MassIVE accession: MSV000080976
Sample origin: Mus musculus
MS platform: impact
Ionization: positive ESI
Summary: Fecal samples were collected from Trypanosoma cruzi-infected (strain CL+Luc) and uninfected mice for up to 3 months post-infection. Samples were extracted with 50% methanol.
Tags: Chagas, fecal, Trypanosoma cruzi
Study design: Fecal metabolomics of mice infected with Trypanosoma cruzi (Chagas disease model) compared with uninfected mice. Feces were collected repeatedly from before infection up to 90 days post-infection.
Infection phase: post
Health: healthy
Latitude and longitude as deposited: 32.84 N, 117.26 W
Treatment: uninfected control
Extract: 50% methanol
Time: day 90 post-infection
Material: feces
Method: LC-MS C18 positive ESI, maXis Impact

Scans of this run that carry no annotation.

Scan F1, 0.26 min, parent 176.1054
68.0554 3
70.0705 100
71.0556 4
71.0745 5
84.0843 3
86.0630 4
87.0497 6
98.0632 8
113.0746 38
114.0583 3
115.0913 2
116.0746 10
130.1002 8
159.0784 13

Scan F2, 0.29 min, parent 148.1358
68.9878 3
69.0627 3
84.0489 69
84.0851 100
85.0345 4
85.0909 12
86.9949 3
87.0484 5
100.1165 9
102.0587 3
105.0059 3
119.0229 3
123.0182 4
128.0202 3
130.0914 6
146.1177 5
148.1357 50

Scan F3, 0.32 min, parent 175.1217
70.0705 100
71.0743 7
72.0842 8
84.9634 6
98.0147 4
98.0651 5
112.0866 4
113.0747 13
114.0598 6
116.0752 12
119.0234 8
130.1007 20
131.0238 6
133.0370 4
149.0149 5
159.0801 5
162.9974 6
175.1243 7

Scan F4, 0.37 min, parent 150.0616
61.0172 17
68.9878 29
82.0194 16
84.0485 45
86.9973 100
87.9984 20
96.9932 21
100.0276 15
105.0074 77
106.0082 11
110.0131 19
118.0382 12
123.0185 25
124.0188 8
128.0234 36
135.0334 8
146.0327 16
148.1370 10

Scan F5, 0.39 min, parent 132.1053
67.0606 4
69.0761 11
70.0714 4
73.0708 5
84.0849 27
86.1012 100
87.1061 8
125.0133 4

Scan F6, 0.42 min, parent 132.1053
69.0759 11
84.0483 5
84.0849 16
86.1011 100
87.1047 8

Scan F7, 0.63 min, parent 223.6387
84.0499 7
84.0861 25
85.0317 6
86.1022 4
106.0698 5
107.0522 6
110.0730 5
116.0529 13
129.1075 4
130.0898 15
134.0643 22
144.0487 23
147.1160 5
154.9421 4
160.0428 4
162.0578 100
163.0627 8
164.0379 8

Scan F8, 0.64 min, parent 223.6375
70.0713 5
84.0859 24
85.0338 7
86.1019 11
106.0684 4
107.0524 3
110.0756 6
116.0543 14
129.1051 10
130.0900 17
132.0494 4
134.0643 26
136.9355 4
144.0489 20
147.1165 10
162.0588 100
163.0607 10
164.0373 8

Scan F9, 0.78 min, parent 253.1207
84.0487 20
84.0854 45
86.0996 18
119.0533 18
120.0840 49
123.0476 31
129.1051 17
130.0890 18
136.0782 97
137.0493 100
144.0500 21
147.1158 15
149.0753 22
163.0528 21
165.0578 36
182.0836 17
193.0643 25
234.9543 37

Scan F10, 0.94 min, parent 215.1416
70.0699 22
72.0860 42
84.0844 12
84.9644 31
86.1015 13
110.0750 6
116.0747 100
117.0774 8
120.0843 5
125.0746 9
128.9905 6
129.1048 5
130.0896 8
147.1143 8
170.0637 6
175.1187 6
176.9855 7
194.9520 5

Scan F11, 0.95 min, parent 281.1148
70.0698 5
84.0861 14
86.1013 6
103.0585 11
110.0749 5
120.0844 100
121.0887 8
129.1053 5
130.0900 8
136.0787 11
146.0646 6
147.1165 9
151.1254 20
165.0599 5
219.1896 6
235.1830 34
236.1895 10
263.9049 5

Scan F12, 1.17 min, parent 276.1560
84.0495 9
84.0858 13
86.1015 6
110.0725 8
117.0676 5
130.0653 6
130.0894 8
136.0797 8
147.1134 5
170.9659 5
173.1318 5
198.9334 15
199.9300 5
202.0740 5
216.9429 29
234.9530 100
235.9534 12
252.9648 19

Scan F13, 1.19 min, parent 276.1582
84.0845 14
86.1008 13
107.0527 4
110.0738 6
120.0850 6
129.1045 5
130.0888 6
134.0632 5
134.9460 4
157.1396 4
162.0577 4
198.9326 20
216.9452 24
217.9415 4
234.9534 100
235.9521 7
236.9531 5
252.9642 26

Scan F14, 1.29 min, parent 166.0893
84.9641 35
89.0424 5
91.0582 8
93.0736 5
102.9747 7
103.0583 76
105.0483 16
116.0538 5
117.0620 12
118.0671 4
120.0847 100
121.0879 5
128.0512 4
133.9836 8
142.9881 14
144.0458 4
145.0553 6
146.0652 5

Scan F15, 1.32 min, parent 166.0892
77.0445 8
79.0586 6
84.0846 5
84.9646 61
91.0593 14
93.0743 5
95.0543 6
102.9737 7
103.0580 100
105.0489 18
116.0546 5
117.0602 13
120.0851 100
121.0889 6
128.0533 16
133.9823 14
144.0481 6
145.0549 11

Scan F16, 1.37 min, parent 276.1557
84.0863 7
86.1017 9
91.0595 10
116.0747 6
117.0717 7
130.0890 7
132.1057 8
134.9447 7
136.0791 21
143.1233 8
189.1257 7
198.9337 14
213.9258 6
216.9431 25
234.9539 100
235.9552 7
236.9564 8
252.9638 23

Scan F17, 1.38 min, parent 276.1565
84.0864 8
86.1009 12
91.0593 7
117.0688 4
129.1041 4
130.0899 7
132.1050 13
136.0774 15
143.1208 12
188.9743 4
189.1265 5
198.9317 12
213.9269 4
216.9432 21
234.9534 100
235.9521 6
236.9527 7
252.9639 23

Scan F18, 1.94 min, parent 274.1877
72.0851 4
84.0857 8
84.9649 5
86.1010 5
110.0754 8
121.0673 5
129.1053 11
130.0899 6
136.0817 4
144.0842 5
147.1172 5
156.0797 5
175.1225 5
198.9327 19
216.9430 22
234.9539 100
235.9530 8
252.9634 22

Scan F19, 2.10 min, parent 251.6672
84.0857 12
86.1021 11
102.0604 5
110.0755 7
120.0853 14
130.0918 6
162.0596 5
163.0407 12
174.9877 5
196.0096 4
198.9325 25
216.9448 30
217.9432 5
230.9373 5
234.9538 100
235.9529 13

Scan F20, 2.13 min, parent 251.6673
70.0703 4
84.0478 4
84.0845 12
86.1006 7
120.0853 10
129.1067 8
130.0902 8
134.0989 4
135.0478 5
163.0391 9
175.1201 5
198.9344 13
199.9315 5
216.9446 29
217.9387 4
234.9541 100
235.9527 14
236.9517 4

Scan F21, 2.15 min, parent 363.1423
86.0390 12
110.0749 6
113.0747 6
126.0968 5
130.0928 7
176.0737 8
205.0937 8
216.1308 5
233.0963 7
260.1062 33
278.1131 39
279.1233 7
302.8906 6
304.0409 6
304.0952 100
305.1003 13

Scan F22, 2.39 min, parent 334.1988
74.0640 8
84.0490 21
86.1010 31
102.0587 40
112.0789 12
130.0896 100
132.1049 32
141.0684 9
155.0852 16
157.0997 17
159.0811 7
173.0945 34
175.1110 43
185.0945 8
187.1450 7
197.1322 14
233.1520 17
243.1356 15

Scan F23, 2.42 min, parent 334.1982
74.0647 16
84.0489 24
86.1005 29
102.0589 51
110.0726 7
112.0795 14
130.0896 100
132.1057 31
141.0703 8
155.0850 16
157.1000 18
173.0953 32
175.1115 36
187.1474 9
197.1313 17
215.1409 8
233.1510 19
243.1369 11

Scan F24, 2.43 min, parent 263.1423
70.0699 27
86.1005 22
107.0545 10
110.0748 11
115.0577 9
120.0848 30
130.0684 13
132.0837 11
136.0800 10
137.0632 25
142.0680 25
144.0836 24
159.0940 26
170.0633 100
171.0665 9
175.1246 9
188.0713 17
197.0428 10

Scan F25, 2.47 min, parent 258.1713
70.0710 34
72.0864 28
84.0492 75
86.1006 71
107.0535 22
110.0754 28
116.0758 23
130.0980 21
138.0950 68
155.1216 30
158.0956 51
170.0631 39
175.1210 51
182.1313 28
183.1161 100
198.9332 20
200.1415 20
234.9537 47

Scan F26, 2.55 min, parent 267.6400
70.0709 13
72.0849 4
84.0849 11
86.1008 8
91.0579 4
103.0580 18
107.0527 5
110.0741 6
116.0750 6
119.0535 4
120.0842 100
121.0874 15
130.0927 6
136.0781 12
137.0640 11
139.0890 4
158.0961 12
175.1211 28

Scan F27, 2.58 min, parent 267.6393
70.0714 10
84.0849 10
86.1022 7
103.0577 24
107.0515 4
110.0752 12
115.0878 4
116.0737 8
120.0845 100
121.0876 6
129.1059 3
130.0906 6
136.0788 11
137.0643 14
140.0838 4
158.0960 8
175.1212 33
255.1463 6

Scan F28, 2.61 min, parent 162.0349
77.0450 2
89.0429 36
90.0459 3
91.0580 3
105.0480 4
106.0687 7
107.0525 12
116.0529 100
117.0388 2
117.0596 11
128.0275 3
133.0552 9
134.0631 34
135.0658 3
143.0398 3
144.0484 62
145.0530 9
146.0636 4

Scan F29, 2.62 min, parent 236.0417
110.0737 6
116.0541 11
119.0521 6
133.0551 6
134.0632 15
144.0473 23
146.0615 5
147.0463 26
161.0501 23
162.0582 100
163.0612 10
176.0765 5
178.0524 14
192.0360 10
202.0199 7
210.0458 11
220.0295 15
228.0555 7

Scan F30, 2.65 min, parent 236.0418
86.1025 4
116.0531 11
120.0840 6
133.0549 6
134.0635 12
144.0478 20
147.0475 8
161.0499 8
162.0580 100
163.0611 9
174.0264 6
192.0354 9
202.0197 11
210.0456 15
217.9913 4
218.0152 4
220.0294 11
228.0574 10

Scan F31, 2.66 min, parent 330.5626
134.0633 4
144.0480 5
162.0582 100
163.0610 8
190.0528 5
192.0362 5
202.0206 10
208.0631 4
210.0463 7
220.0307 10
228.0566 5
238.0410 14
246.0099 8
254.0357 6
256.0508 12
264.0201 20
282.0305 34
300.0399 5

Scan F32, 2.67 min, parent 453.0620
129.1047 4
162.0584 25
190.0523 6
202.0193 10
208.0634 7
220.0302 8
228.0583 4
230.0470 4
238.0402 11
246.0132 25
247.0156 6
256.0503 15
264.0203 53
265.0222 8
282.0301 100
283.0334 12
300.0416 12
453.0630 13

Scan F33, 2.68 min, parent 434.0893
162.0582 49
163.0614 6
190.0525 8
208.0628 10
230.0447 100
231.0483 6
246.0097 5
256.0515 2
264.0200 12
282.0308 23
283.0335 3
300.0414 3

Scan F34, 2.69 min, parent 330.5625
134.0635 3
144.0480 5
162.0581 100
163.0613 9
190.0525 6
192.0356 5
202.0201 9
208.0627 4
210.0461 8
220.0302 11
228.0564 5
238.0407 13
246.0094 8
254.0357 5
256.0508 11
264.0200 18
282.0305 35
300.0401 4

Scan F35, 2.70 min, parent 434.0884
162.0582 46
163.0612 5
190.0528 9
208.0631 9
230.0447 100
231.0479 6
246.0099 5
256.0521 2
264.0202 12
282.0303 22
283.0340 3
300.0408 3

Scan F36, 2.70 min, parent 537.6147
162.0581 100
163.0610 11
190.0526 34
191.0557 4
208.0630 50
209.0668 7
236.0423 5
246.0090 10
264.0204 23
265.0219 3
282.0303 45
283.0334 6
300.0405 7
453.0616 70
454.0644 19
455.0665 3
471.0724 23
472.0766 5

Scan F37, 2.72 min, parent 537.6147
162.0579 100
163.0611 12
190.0524 34
191.0556 4
208.0626 49
209.0654 6
236.0406 3
246.0089 10
264.0200 23
265.0230 3
282.0299 46
283.0325 5
300.0405 7
453.0611 65
454.0643 17
455.0658 4
471.0712 22
472.0746 5

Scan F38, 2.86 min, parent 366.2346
72.0860 7
84.0848 7
86.1006 15
110.0742 11
120.0841 38
129.1054 9
130.0905 8
136.0792 8
137.0630 54
138.0666 7
162.0577 9
173.1317 9
179.0729 7
187.1471 19
233.1651 7
236.1302 100
237.1320 19
366.2397 27

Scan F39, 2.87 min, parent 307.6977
70.0716 25
72.0855 29
84.0841 42
86.1001 76
110.0750 100
120.0843 43
129.1061 26
130.0904 41
147.1163 40
162.0585 35
175.1214 51
221.1673 25
244.1659 40
264.2092 30
267.1095 27
272.1720 31
301.1905 28
305.1581 48

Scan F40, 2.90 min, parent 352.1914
70.0715 15
84.0853 15
86.1014 100
110.0751 30
120.0851 14
123.0483 13
129.1051 18
130.0891 18
136.0789 92
143.1218 46
147.1152 25
156.0796 14
165.0573 42
169.1367 10
173.1308 11
182.0830 38
193.1002 16
239.1078 17

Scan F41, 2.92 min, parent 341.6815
72.0875 16
84.0855 30
86.1007 54
110.0749 100
116.0742 17
120.0849 28
129.1049 42
130.0890 31
136.0791 30
141.1062 26
147.1168 29
156.0804 15
162.0568 20
175.1205 22
186.1233 18
201.1263 22
267.1120 16
324.1304 19

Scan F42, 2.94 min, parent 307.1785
70.0710 100
72.0863 16
84.0491 18
84.0857 30
86.1011 41
110.0751 73
112.0914 79
120.0846 18
129.1062 23
130.0907 19
137.0632 38
175.1212 24
203.0358 42
221.0486 22
221.1050 21
267.1144 19
301.1859 17
307.1788 26

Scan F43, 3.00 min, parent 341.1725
84.0853 29
86.1013 58
108.0481 97
110.0749 62
116.0749 19
120.0845 46
122.0637 30
126.0578 56
129.1062 25
136.0784 31
138.0583 41
147.1166 25
162.0581 40
166.0527 83
170.1210 19
251.1413 29
297.1472 100
341.1743 54

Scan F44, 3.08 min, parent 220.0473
107.0531 16
110.0743 10
118.0683 10
120.0854 9
128.0526 43
129.0492 5
130.0660 6
132.0483 13
146.0639 100
147.0651 6
174.0271 8
174.0590 4
184.0116 16
186.0238 8
192.0350 5
202.0204 40
203.0236 7
204.0310 6

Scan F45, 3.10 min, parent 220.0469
107.0536 27
117.0586 5
118.0695 10
128.0530 48
129.0503 7
130.0681 10
132.0472 10
146.0635 100
147.0671 8
156.0614 5
160.0245 5
174.0245 8
174.0537 6
184.0110 21
186.0267 5
192.0108 5
202.0193 35
204.0315 5

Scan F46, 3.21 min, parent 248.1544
84.0854 14
91.0581 10
103.0577 5
107.0533 13
112.1158 22
113.0743 13
119.0521 7
120.0604 11
129.1416 6
131.0524 15
155.1211 69
156.1239 5
179.0879 8
182.0760 8
207.0826 6
210.0698 15
225.0931 100
226.0968 15

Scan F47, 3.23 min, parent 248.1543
84.0852 15
91.0589 9
103.0577 6
104.0653 5
107.0530 15
112.1157 21
113.0748 12
120.0604 9
131.0526 12
155.1213 57
179.0874 8
182.0751 6
197.0990 5
207.0817 6
210.0693 15
211.0751 6
225.0933 100
226.0965 13

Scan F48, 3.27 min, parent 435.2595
70.0702 23
72.0860 18
84.0856 18
86.1006 95
120.0854 20
129.1059 35
130.0897 25
147.1164 30
185.1672 84
199.1107 73
204.1358 47
215.1401 21
227.1046 100
301.1527 31
303.1121 21
318.1786 50
329.1841 28
431.2630 27

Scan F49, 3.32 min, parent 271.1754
84.0863 17
107.0533 100
110.0760 8
112.1162 39
113.0745 16
120.0853 9
121.0674 9
129.1417 6
135.0476 17
148.0557 6
150.0704 47
151.0760 9
155.1215 39
163.0787 20
165.0943 17
191.0724 31
192.0761 6
206.1199 10

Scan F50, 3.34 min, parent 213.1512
77.0425 3
79.0592 14
81.0751 5
83.0537 5
91.0583 9
93.0742 29
95.0540 2
97.0694 5
105.0483 7
105.0733 5
107.0539 3
107.0895 19
133.1049 12
135.1203 100
136.1224 8
139.0791 3
149.1363 7
195.0926 3

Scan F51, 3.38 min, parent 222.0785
116.0530 7
134.0632 11
144.0477 17
148.0422 5
162.0581 100
163.0610 6

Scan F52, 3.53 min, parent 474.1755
70.0705 2
86.1015 9
110.0743 3
120.0844 5
132.1052 3
136.0803 3
159.0953 3
183.1160 4
185.1681 3
187.1467 13
197.1311 4
200.1421 5
206.1207 5
215.1421 4
243.1355 8
472.1486 3
472.2804 4
474.1752 100

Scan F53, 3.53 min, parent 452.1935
86.1017 16
110.0753 8
120.0849 17
126.0950 31
136.0800 9
159.1155 18
180.1046 15
187.1113 7
188.0393 7
200.1418 8
201.1252 7
239.1778 100
240.1799 20
260.0591 12
267.1718 8
299.1848 44
300.1863 7
452.1938 71

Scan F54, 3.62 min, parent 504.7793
70.0717 14
86.1017 50
110.0751 31
120.0846 57
130.0686 17
132.1066 14
136.0807 18
159.0954 20
185.1682 20
187.1472 14
199.1844 14
205.1001 15
229.1575 100
263.1429 16
272.0410 15
279.1358 40
323.0862 22
437.2185 14

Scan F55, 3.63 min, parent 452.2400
86.1011 30
100.0802 28
110.0761 13
120.0848 24
126.0943 9
129.1072 7
136.0787 7
146.0849 100
147.0880 10
147.1173 9
156.0679 10
180.1055 13
213.1616 9
239.1777 12
259.1675 18
347.1284 11
365.1407 9
377.1797 9

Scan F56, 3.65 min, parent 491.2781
70.0704 5
86.1008 16
98.1004 8
110.0754 11
116.0743 14
120.0847 27
136.0793 15
145.0641 100
146.0661 7
159.0953 6
171.1519 12
199.1468 42
200.1478 6
201.1256 4
227.1409 12
229.1580 6
263.1407 11
491.2751 5

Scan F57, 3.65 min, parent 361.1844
86.1013 42
110.0742 9
120.0842 13
130.0715 3
130.0893 4
136.0808 4
137.0601 4
143.0888 4
147.1209 5
156.0815 5
159.0770 3
178.1395 3
199.1843 5
200.1839 4
204.1425 3
289.1645 100
290.1670 16
361.1846 79

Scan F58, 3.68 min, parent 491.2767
70.0698 9
86.1014 23
104.0565 7
110.0745 16
116.0744 18
120.0846 42
129.1061 7
136.0793 27
145.0640 100
147.1159 9
171.1522 11
199.1465 37
200.1461 7
201.1250 8
227.1418 13
229.1557 9
263.1409 21
342.1306 9

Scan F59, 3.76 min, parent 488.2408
86.1017 9
108.0476 8
120.0848 11
122.0643 14
126.0594 11
138.0586 22
145.0640 13
148.0414 4
159.0943 4
166.0531 100
166.0893 4
167.0560 11
170.1208 8
199.1484 3
295.1678 13
296.1695 4
341.1726 4
488.2388 24

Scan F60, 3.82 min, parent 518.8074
86.1010 58
110.0748 26
116.0743 24
118.0908 43
120.0841 100
129.1059 24
130.0908 42
136.0800 32
140.0740 38
147.1165 36
184.1121 23
201.1268 23
212.1068 23
231.1738 48
259.1681 31
260.1982 33
263.1437 34
270.1454 24

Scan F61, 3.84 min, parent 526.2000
70.0712 1
86.1010 4
110.0743 2
120.0846 5
136.0792 3
180.1047 2
200.0934 2
218.1049 16
219.1087 2
228.0903 1
245.1168 2
263.1420 2
313.1811 2
331.1880 6
352.0757 2
410.1186 1
524.1841 2
526.2006 100

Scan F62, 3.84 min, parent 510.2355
86.1012 12
120.0851 21
136.0776 7
157.9907 8
180.1049 13
188.0382 14
215.1298 20
249.1264 8
260.0598 22
273.1684 20
286.0720 7
318.1007 7
331.2118 20
357.2263 42
358.2288 10
376.1419 14
434.1821 13
510.2361 100

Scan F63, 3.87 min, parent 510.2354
86.1008 20
110.0751 15
115.0898 10
120.0846 25
129.1059 9
136.0792 16
173.1315 9
180.1056 14
188.0388 9
201.1269 9
215.1301 18
260.0590 16
273.1672 18
331.2115 13
357.2272 46
376.1421 12
434.1851 8
510.2345 100

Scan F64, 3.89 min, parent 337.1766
91.0594 2
110.0746 3
120.0841 3
122.0629 3
124.0794 17
126.0941 2
130.0683 2
136.0791 34
137.0814 3
138.0933 2
164.0735 100
165.0749 9
181.1014 4
182.0836 21
323.1590 2

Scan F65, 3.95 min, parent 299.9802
177.0148 41
189.9663 30
193.9754 33
194.9781 3
196.0070 4
203.0300 6
207.9763 44
208.9777 4
225.9865 67
226.9899 6
235.0017 100
236.0037 18
236.9987 9
243.9967 66
244.9976 4
262.0083 4
281.0074 26
283.9741 4

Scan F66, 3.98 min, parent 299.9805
110.0741 9
130.0703 8
177.0137 43
177.9980 7
178.0162 9
189.9662 42
193.9758 35
196.0092 15
203.0328 8
207.9766 58
225.9865 61
226.9884 6
235.0013 100
236.0055 16
236.9960 6
243.9966 72
245.0041 7
281.0073 26

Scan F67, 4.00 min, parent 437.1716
72.0851 3
120.0853 3
206.1213 4
263.0823 5
318.0572 3
346.0711 3
348.0884 4
349.0731 10
350.0784 3
363.0748 3
366.0982 9
367.1008 4
378.0983 100
379.1027 22
420.1440 37
421.1494 12
435.2248 3
437.1707 11

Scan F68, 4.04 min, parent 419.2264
86.1016 5
110.0736 2
120.0850 4
126.0260 3
130.0693 2
144.0840 3
159.0930 3
180.1051 3
241.1383 2
281.0081 3
289.1604 2
347.2061 100
348.2096 21
361.2179 3
375.1231 2
394.1185 2
417.2232 3
419.2267 91

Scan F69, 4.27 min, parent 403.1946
123.0846 2
133.1034 2
273.1673 8
331.1742 100
332.1776 20
333.1815 3
345.1892 12
346.1933 4
369.1808 2
403.1951 88

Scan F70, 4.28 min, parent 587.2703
86.1013 4
116.0744 11
120.0848 20
140.0745 4
183.0786 9
186.0800 3
214.0736 6
229.0843 13
230.0885 3
251.1416 6
263.1399 14
284.1981 5
297.1462 100
298.1503 18
299.1574 4
325.1414 19
326.1431 5
327.1533 3

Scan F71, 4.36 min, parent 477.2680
120.0853 3
124.0779 2
125.0874 2
126.0961 3
180.1052 2
247.0877 2
324.1406 3
325.1523 2
343.1645 2
347.2020 2
351.1860 4
369.1956 3
399.1259 4
405.2476 75
406.2500 18
419.2603 2
433.1540 2
477.2681 100

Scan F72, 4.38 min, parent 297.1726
83.0904 12
110.0640 26
124.0794 40
125.0866 25
126.0952 19
136.0778 15
164.0747 33
180.1039 11
211.1242 44
212.1322 23
225.1403 22
239.1550 12
269.1298 16
270.1393 23
271.1485 20
283.1454 12
285.1618 100
286.1674 17

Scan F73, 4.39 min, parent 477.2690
116.0771 4
120.0846 6
124.0799 3
147.1194 4
156.0822 3
180.1055 7
185.1389 3
187.1484 4
247.0880 4
263.1419 3
351.1885 8
369.1960 9
399.1254 3
405.2473 88
406.2529 18
462.2724 4
475.2618 4
477.2692 100

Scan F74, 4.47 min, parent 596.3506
337.2549 4
343.1672 45
344.1742 100
345.1781 32
346.1814 4
462.2690 7
463.2719 2
468.2501 20
469.2567 18
470.2644 17
471.2689 4
593.3335 33
594.3376 18
596.3527 3
